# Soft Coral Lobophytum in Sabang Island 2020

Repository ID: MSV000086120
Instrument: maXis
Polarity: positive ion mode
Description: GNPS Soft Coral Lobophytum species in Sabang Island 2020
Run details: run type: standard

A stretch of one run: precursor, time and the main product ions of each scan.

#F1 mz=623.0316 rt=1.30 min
269.923 = 3.6; 331.944 = 6.3; 351.951 = 5.8; 393.964 = 13.7; 413.972 = 10.5; 415.967 = 9.2; 455.983 = 12.5; 475.990 = 15.1
477.986 = 25.9; 478.983 = 3.7; 540.004 = 70.0; 541.007 = 7.7; 558.015 = 21.3; 623.031 = 100.0

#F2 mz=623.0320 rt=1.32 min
289.930 = 5.2; 331.945 = 8.4; 351.952 = 5.2; 353.947 = 3.8; 393.965 = 15.8; 413.972 = 9.2; 415.967 = 9.5; 455.984 = 12.1
475.990 = 14.4; 477.986 = 27.7; 540.004 = 71.6; 541.005 = 8.3; 558.015 = 23.1; 623.032 = 100.0

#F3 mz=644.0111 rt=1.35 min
90.945 = 5.4; 304.899 = 4.5; 325.168 = 6.9; 325.204 = 34.0; 327.219 = 23.2; 328.224 = 14.1; 329.197 = 6.1; 329.235 = 5.9
339.184 = 24.4; 340.189 = 4.5; 341.198 = 15.7; 343.216 = 8.0; 602.022 = 9.7; 644.013 = 100.0

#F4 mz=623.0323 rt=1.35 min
289.931 = 5.1; 331.944 = 7.8; 351.951 = 5.6; 393.964 = 16.5; 413.971 = 9.2; 415.967 = 8.9; 455.983 = 11.8; 457.979 = 5.1
475.990 = 16.1; 477.986 = 28.0; 540.004 = 73.3; 541.008 = 9.3; 558.015 = 22.9; 623.031 = 100.0

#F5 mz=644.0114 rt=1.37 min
325.202 = 29.6; 327.187 = 6.0; 327.221 = 36.9; 328.225 = 6.1; 329.197 = 4.6; 339.181 = 13.4; 340.187 = 5.6; 341.199 = 31.0
342.170 = 4.4; 343.172 = 7.4; 343.215 = 7.5; 345.232 = 4.8; 357.192 = 7.4; 644.007 = 100.0

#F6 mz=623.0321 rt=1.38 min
289.931 = 4.8; 331.944 = 7.4; 351.952 = 5.9; 393.964 = 13.2; 413.971 = 9.0; 415.967 = 10.1; 455.983 = 13.6; 457.981 = 3.9
475.990 = 14.4; 477.985 = 28.7; 540.004 = 71.0; 541.006 = 7.4; 558.015 = 25.4; 623.032 = 100.0

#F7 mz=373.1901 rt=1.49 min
84.928 = 5.1; 120.947 = 9.9; 173.074 = 5.7; 210.930 = 7.9; 229.907 = 5.1; 230.945 = 6.3; 247.915 = 10.8; 251.124 = 5.9
290.933 = 7.0; 298.981 = 5.9; 355.940 = 5.9; 371.174 = 13.8; 371.210 = 9.5; 373.191 = 100.0

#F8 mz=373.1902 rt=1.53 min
58.922 = 1.9; 98.956 = 3.4; 120.952 = 2.2; 156.977 = 1.9; 210.905 = 2.5; 236.918 = 2.1; 247.915 = 2.7; 271.917 = 2.5
298.975 = 3.0; 311.936 = 3.1; 331.949 = 2.6; 355.180 = 2.0; 355.943 = 2.2; 373.190 = 100.0

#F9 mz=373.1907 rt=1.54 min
100.940 = 2.0; 131.060 = 2.0; 147.090 = 2.1; 159.056 = 2.4; 247.917 = 4.6; 254.917 = 2.4; 265.939 = 2.6; 272.960 = 2.9
276.970 = 2.6; 309.950 = 2.3; 313.200 = 3.5; 353.951 = 2.4; 371.176 = 7.9; 373.192 = 100.0

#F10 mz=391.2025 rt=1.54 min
243.084 = 25.9; 273.133 = 14.3; 291.146 = 10.9; 303.105 = 15.1; 315.146 = 61.7; 316.147 = 10.2; 331.142 = 83.6; 332.151 = 11.3
346.167 = 13.6; 357.196 = 15.0; 359.173 = 27.5; 374.199 = 17.4; 389.189 = 48.2; 391.202 = 100.0

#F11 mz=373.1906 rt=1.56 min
107.055 = 3.3; 133.074 = 3.1; 144.966 = 3.2; 204.957 = 2.9; 210.934 = 5.5; 212.931 = 4.3; 213.155 = 3.0; 229.908 = 4.1
230.943 = 3.6; 269.917 = 3.6; 311.942 = 3.1; 355.176 = 3.7; 371.176 = 7.8; 373.190 = 100.0

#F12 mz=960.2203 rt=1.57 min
339.184 = 40.9; 340.187 = 11.7; 341.201 = 29.0; 342.200 = 5.7; 343.213 = 4.3; 357.198 = 9.7; 644.010 = 100.0; 645.015 = 15.4

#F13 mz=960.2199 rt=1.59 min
339.184 = 55.4; 340.184 = 12.9; 341.199 = 21.4; 342.203 = 5.4; 357.195 = 9.5; 644.013 = 100.0; 645.017 = 10.2

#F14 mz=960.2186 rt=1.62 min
226.936 = 4.7; 325.206 = 4.0; 339.184 = 61.2; 340.187 = 13.8; 341.196 = 26.0; 342.202 = 7.3; 357.193 = 11.2; 644.011 = 100.0
645.016 = 8.0

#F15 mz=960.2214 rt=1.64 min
325.206 = 4.4; 339.184 = 54.2; 340.187 = 13.7; 341.201 = 29.5; 342.201 = 5.0; 357.195 = 8.3; 644.011 = 100.0; 645.016 = 13.5

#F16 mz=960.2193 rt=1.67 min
337.167 = 6.5; 339.185 = 49.5; 340.189 = 12.9; 341.200 = 20.8; 342.203 = 6.5; 357.197 = 10.2; 644.012 = 100.0; 645.014 = 15.5

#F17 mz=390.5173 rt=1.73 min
148.998 = 100.0; 217.104 = 31.0; 282.900 = 26.6; 327.676 = 27.0; 388.173 = 73.8

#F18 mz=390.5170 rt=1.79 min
183.092 = 37.5; 243.118 = 32.8; 270.903 = 35.8; 287.985 = 40.1; 303.110 = 30.2; 317.159 = 30.2; 331.137 = 78.9; 342.174 = 45.7
343.139 = 50.8; 345.159 = 100.0; 347.162 = 29.3; 359.182 = 33.2; 371.177 = 48.7; 388.179 = 36.6

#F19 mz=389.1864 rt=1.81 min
58.924 = 6.2; 98.957 = 7.3; 149.000 = 6.6; 188.029 = 7.6; 270.903 = 6.3; 316.149 = 6.8; 343.142 = 14.4; 345.157 = 7.0
359.176 = 14.5; 369.162 = 7.3; 371.179 = 9.2; 373.196 = 5.8; 387.171 = 10.8; 389.186 = 100.0

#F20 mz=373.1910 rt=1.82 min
218.893 = 5.2; 271.075 = 5.6; 279.966 = 7.3; 311.929 = 6.8; 371.172 = 21.5; 371.211 = 8.2; 373.190 = 100.0

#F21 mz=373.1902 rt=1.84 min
210.932 = 5.0; 247.915 = 4.8; 254.953 = 5.2; 275.073 = 4.9; 289.932 = 5.4; 309.943 = 6.0; 327.991 = 5.8; 329.951 = 5.3
331.955 = 5.8; 351.957 = 4.9; 353.952 = 5.3; 371.173 = 20.6; 371.215 = 6.6; 373.191 = 100.0

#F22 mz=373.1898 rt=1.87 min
81.035 = 6.7; 175.057 = 5.7; 213.078 = 5.4; 229.903 = 8.1; 230.941 = 5.6; 230.966 = 6.0; 244.969 = 7.6; 246.067 = 12.1
246.907 = 7.5; 247.916 = 9.4; 313.933 = 7.5; 331.945 = 6.8; 371.176 = 41.5; 373.188 = 100.0

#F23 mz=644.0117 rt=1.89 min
158.939 = 10.7; 325.166 = 6.6; 325.204 = 37.5; 326.207 = 6.0; 327.218 = 40.0; 328.221 = 14.6; 329.238 = 9.4; 339.185 = 34.7
340.189 = 19.3; 341.199 = 50.5; 355.222 = 8.5; 357.190 = 6.5; 602.017 = 6.8; 644.010 = 100.0

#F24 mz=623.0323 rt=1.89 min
289.930 = 4.5; 331.945 = 7.6; 351.952 = 5.5; 393.963 = 14.1; 413.970 = 9.3; 415.966 = 10.0; 455.982 = 11.7; 457.979 = 5.7
475.991 = 17.3; 477.986 = 27.7; 540.003 = 72.9; 541.008 = 8.4; 558.016 = 23.6; 623.032 = 100.0

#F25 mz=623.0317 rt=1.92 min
289.930 = 5.2; 331.942 = 7.6; 351.951 = 6.1; 353.947 = 4.3; 393.964 = 16.9; 413.970 = 10.9; 415.967 = 9.1; 455.982 = 16.1
475.991 = 17.4; 477.985 = 29.2; 540.004 = 78.1; 541.008 = 9.8; 558.016 = 25.2; 623.032 = 100.0

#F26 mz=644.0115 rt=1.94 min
325.206 = 24.4; 326.205 = 9.6; 327.220 = 42.4; 328.226 = 8.4; 329.196 = 5.6; 339.182 = 27.8; 340.185 = 9.4; 341.159 = 8.9
341.202 = 20.6; 342.199 = 5.9; 343.219 = 4.9; 504.898 = 5.9; 602.022 = 5.0; 644.011 = 100.0

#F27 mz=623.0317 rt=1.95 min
331.945 = 6.5; 351.951 = 5.2; 393.964 = 13.9; 413.971 = 7.9; 415.966 = 10.1; 455.983 = 11.6; 457.979 = 4.2; 475.989 = 15.7
477.986 = 26.4; 478.985 = 3.6; 540.004 = 72.4; 541.006 = 8.0; 558.014 = 21.8; 623.031 = 100.0

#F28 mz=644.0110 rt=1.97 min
226.937 = 4.9; 325.201 = 25.4; 327.219 = 39.0; 328.221 = 9.7; 329.196 = 7.0; 339.184 = 20.4; 340.184 = 7.4; 341.171 = 6.0
341.198 = 26.5; 343.177 = 4.6; 343.210 = 4.8; 449.874 = 4.8; 466.203 = 6.9; 644.010 = 100.0

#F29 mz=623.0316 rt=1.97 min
289.931 = 4.5; 331.944 = 7.9; 351.949 = 4.2; 393.963 = 13.7; 413.972 = 10.2; 415.966 = 9.2; 455.983 = 13.1; 457.980 = 4.3
475.989 = 16.3; 477.985 = 27.4; 540.004 = 76.5; 541.006 = 8.3; 558.016 = 25.9; 623.032 = 100.0

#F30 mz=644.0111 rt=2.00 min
158.940 = 5.1; 282.906 = 4.8; 325.204 = 25.8; 326.209 = 7.0; 327.180 = 5.1; 327.221 = 38.9; 328.220 = 4.8; 339.184 = 9.3
340.186 = 12.4; 341.197 = 23.7; 342.205 = 7.7; 343.211 = 4.9; 357.191 = 7.5; 644.009 = 100.0

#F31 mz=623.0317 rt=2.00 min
289.930 = 3.7; 331.943 = 7.1; 351.951 = 5.4; 393.964 = 15.1; 413.972 = 9.5; 415.967 = 9.0; 455.982 = 13.1; 457.979 = 4.3
475.990 = 15.0; 477.986 = 27.4; 540.004 = 75.6; 541.007 = 8.6; 558.015 = 24.2; 623.032 = 100.0

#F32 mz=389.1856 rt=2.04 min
148.998 = 7.2; 152.999 = 4.7; 202.042 = 7.0; 214.897 = 4.8; 219.083 = 11.8; 221.118 = 4.9; 245.109 = 5.1; 287.117 = 6.6
303.147 = 12.8; 331.143 = 7.6; 357.199 = 5.0; 373.195 = 8.5; 387.172 = 12.6; 389.185 = 100.0

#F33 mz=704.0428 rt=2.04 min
371.176 = 4.7; 373.190 = 11.0; 389.189 = 4.5; 644.009 = 100.0; 645.009 = 12.3

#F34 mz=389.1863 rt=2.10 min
144.968 = 4.8; 148.999 = 8.1; 219.080 = 6.9; 261.095 = 7.4; 263.149 = 5.8; 287.110 = 11.0; 301.926 = 4.8; 331.144 = 19.0
341.164 = 5.5; 343.175 = 9.5; 373.196 = 4.5; 387.172 = 8.4; 387.208 = 6.3; 389.187 = 100.0

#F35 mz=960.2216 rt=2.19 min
339.185 = 60.6; 340.187 = 21.0; 341.200 = 33.7; 342.198 = 5.0; 343.214 = 6.1; 357.195 = 15.1; 644.010 = 100.0; 645.014 = 14.6

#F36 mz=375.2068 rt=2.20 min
105.040 = 5.6; 119.058 = 6.1; 121.075 = 6.3; 133.078 = 5.5; 147.057 = 6.7; 161.070 = 5.2; 161.107 = 12.7; 171.092 = 6.3
173.113 = 5.5; 228.943 = 6.4; 272.971 = 5.3; 373.191 = 23.6; 373.227 = 7.3; 375.207 = 100.0

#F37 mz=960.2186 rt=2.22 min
325.202 = 4.8; 339.183 = 54.8; 340.188 = 13.1; 341.199 = 28.6; 343.217 = 7.6; 357.192 = 10.0; 644.011 = 100.0; 645.018 = 13.6

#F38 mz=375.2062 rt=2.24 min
105.042 = 4.6; 119.056 = 4.2; 135.059 = 4.4; 143.060 = 6.4; 157.079 = 4.9; 161.073 = 11.6; 169.079 = 6.9; 191.087 = 7.6
228.951 = 4.5; 238.156 = 4.2; 253.180 = 5.4; 299.186 = 5.0; 373.190 = 44.5; 375.206 = 100.0

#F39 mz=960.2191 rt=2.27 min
325.201 = 4.8; 337.167 = 5.4; 339.184 = 62.2; 340.188 = 14.2; 341.198 = 30.0; 342.201 = 6.8; 357.192 = 10.1; 644.011 = 100.0
645.012 = 13.7

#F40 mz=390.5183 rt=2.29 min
144.965 = 35.5; 148.998 = 50.0; 159.054 = 31.6; 203.091 = 33.4; 246.108 = 36.0; 250.921 = 49.6; 288.915 = 50.4; 290.966 = 29.4
315.180 = 31.6; 317.997 = 32.0; 327.189 = 32.9; 329.128 = 38.6; 348.996 = 33.4; 373.193 = 100.0

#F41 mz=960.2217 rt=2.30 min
90.946 = 4.4; 339.183 = 65.5; 340.184 = 14.4; 341.198 = 23.1; 343.217 = 6.2; 357.192 = 15.4; 644.013 = 100.0; 645.020 = 13.2
646.003 = 4.4

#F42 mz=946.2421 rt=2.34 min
90.944 = 4.9; 323.188 = 10.3; 325.203 = 44.8; 326.205 = 13.6; 327.220 = 14.7; 328.220 = 5.0; 644.011 = 100.0; 645.008 = 19.3
646.014 = 4.4

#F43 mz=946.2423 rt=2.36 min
323.188 = 15.7; 325.204 = 40.0; 326.204 = 9.0; 327.221 = 17.6; 644.013 = 100.0; 645.011 = 10.9

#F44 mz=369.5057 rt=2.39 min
107.054 = 46.6; 119.061 = 44.2; 130.050 = 59.5; 188.899 = 100.0; 202.118 = 71.8; 206.913 = 60.1; 224.921 = 57.7; 250.880 = 40.5
266.941 = 54.6; 309.210 = 48.5; 367.144 = 40.5; 367.183 = 42.3

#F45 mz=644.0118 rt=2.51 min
324.886 = 9.8; 325.205 = 31.4; 326.216 = 7.2; 327.160 = 6.3; 327.219 = 48.0; 328.222 = 9.2; 329.203 = 6.7; 339.183 = 31.9
340.188 = 6.9; 341.200 = 25.2; 343.175 = 11.5; 343.214 = 8.5; 393.197 = 4.8; 644.010 = 100.0

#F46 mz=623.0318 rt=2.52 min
289.931 = 4.8; 331.946 = 6.7; 351.951 = 5.1; 393.963 = 12.8; 413.972 = 9.1; 415.966 = 9.7; 455.984 = 12.7; 457.981 = 3.8
475.989 = 13.5; 477.986 = 26.3; 540.004 = 70.8; 541.008 = 9.5; 558.016 = 24.5; 623.032 = 100.0

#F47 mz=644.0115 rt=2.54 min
80.914 = 9.9; 324.189 = 4.0; 325.202 = 31.7; 326.208 = 7.4; 327.220 = 28.5; 328.223 = 6.1; 330.203 = 4.5; 339.184 = 19.8
340.194 = 6.8; 341.198 = 14.6; 342.205 = 8.1; 343.219 = 6.7; 345.197 = 4.4; 644.009 = 100.0

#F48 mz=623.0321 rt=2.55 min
289.932 = 4.6; 331.944 = 7.7; 351.950 = 6.2; 393.964 = 15.8; 413.971 = 9.5; 415.967 = 10.0; 455.982 = 15.2; 457.978 = 4.2
475.991 = 15.8; 477.986 = 31.2; 540.004 = 79.5; 541.006 = 10.2; 558.014 = 24.5; 623.031 = 100.0

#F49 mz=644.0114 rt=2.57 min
200.933 = 8.0; 282.882 = 8.3; 325.206 = 40.4; 326.209 = 13.3; 327.219 = 42.5; 328.220 = 7.7; 329.240 = 9.6; 339.187 = 19.2
340.189 = 11.1; 341.199 = 26.0; 342.205 = 7.8; 343.173 = 7.3; 428.827 = 7.2; 644.015 = 100.0

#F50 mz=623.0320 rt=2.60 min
289.930 = 4.8; 331.943 = 7.2; 351.953 = 5.8; 393.964 = 18.7; 413.970 = 10.7; 415.965 = 10.0; 455.984 = 15.1; 457.980 = 5.5
475.989 = 14.8; 477.985 = 28.1; 540.004 = 75.4; 541.006 = 9.2; 558.016 = 25.9; 623.032 = 100.0

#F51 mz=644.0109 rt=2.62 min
265.095 = 7.6; 325.164 = 6.6; 325.203 = 33.8; 326.207 = 8.1; 327.221 = 28.7; 328.228 = 6.6; 339.184 = 21.4; 341.167 = 8.4
341.197 = 21.8; 342.203 = 8.3; 343.216 = 10.5; 358.205 = 9.9; 602.020 = 11.7; 644.010 = 100.0

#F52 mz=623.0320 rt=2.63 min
289.931 = 5.1; 331.944 = 8.7; 351.952 = 6.5; 393.964 = 15.0; 413.971 = 8.8; 415.965 = 9.0; 455.983 = 11.8; 457.980 = 3.9
475.989 = 14.3; 477.986 = 29.0; 540.005 = 73.7; 541.008 = 9.5; 558.016 = 24.4; 623.032 = 100.0

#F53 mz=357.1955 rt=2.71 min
98.956 = 6.8; 143.061 = 5.3; 157.079 = 5.9; 178.868 = 5.2; 230.034 = 7.6; 245.017 = 8.6; 355.178 = 18.7; 355.214 = 72.1
357.195 = 100.0

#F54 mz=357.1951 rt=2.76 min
145.084 = 6.2; 175.089 = 5.6; 178.869 = 5.0; 222.928 = 4.6; 273.119 = 4.5; 331.206 = 4.7; 355.179 = 100.0; 355.217 = 37.9
357.194 = 72.9

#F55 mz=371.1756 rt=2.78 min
109.035 = 6.9; 188.025 = 5.7; 188.899 = 10.3; 206.910 = 13.5; 224.922 = 13.3; 247.916 = 6.5; 297.976 = 8.7; 309.205 = 5.3
313.130 = 23.8; 331.947 = 7.7; 339.187 = 6.2; 369.159 = 16.2; 369.192 = 24.3; 371.175 = 100.0

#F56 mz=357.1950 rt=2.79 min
131.050 = 1.7; 181.066 = 1.9; 355.179 = 40.7; 357.194 = 100.0

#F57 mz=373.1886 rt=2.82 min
93.037 = 5.9; 109.073 = 5.7; 123.048 = 6.7; 145.076 = 6.7; 171.095 = 5.1; 173.074 = 6.2; 230.945 = 4.8; 247.918 = 4.8
259.116 = 5.1; 276.974 = 7.0; 355.945 = 6.1; 356.154 = 4.9; 371.175 = 55.4; 373.192 = 100.0

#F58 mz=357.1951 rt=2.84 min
84.924 = 1.8; 90.943 = 2.4; 355.178 = 6.9; 355.216 = 12.5; 357.195 = 100.0

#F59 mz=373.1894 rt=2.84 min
58.923 = 6.4; 81.036 = 6.6; 93.037 = 5.9; 147.094 = 5.3; 194.911 = 5.2; 212.926 = 6.3; 228.951 = 5.1; 230.866 = 5.2
230.945 = 4.9; 247.919 = 5.0; 297.980 = 4.8; 306.993 = 5.1; 371.172 = 31.2; 373.192 = 100.0

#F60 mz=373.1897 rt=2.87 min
105.041 = 4.7; 121.073 = 6.0; 162.979 = 6.7; 193.032 = 5.4; 230.941 = 4.7; 270.966 = 9.5; 280.990 = 4.3; 293.271 = 4.5
307.982 = 4.6; 355.184 = 4.2; 367.918 = 4.4; 371.174 = 51.4; 373.190 = 100.0
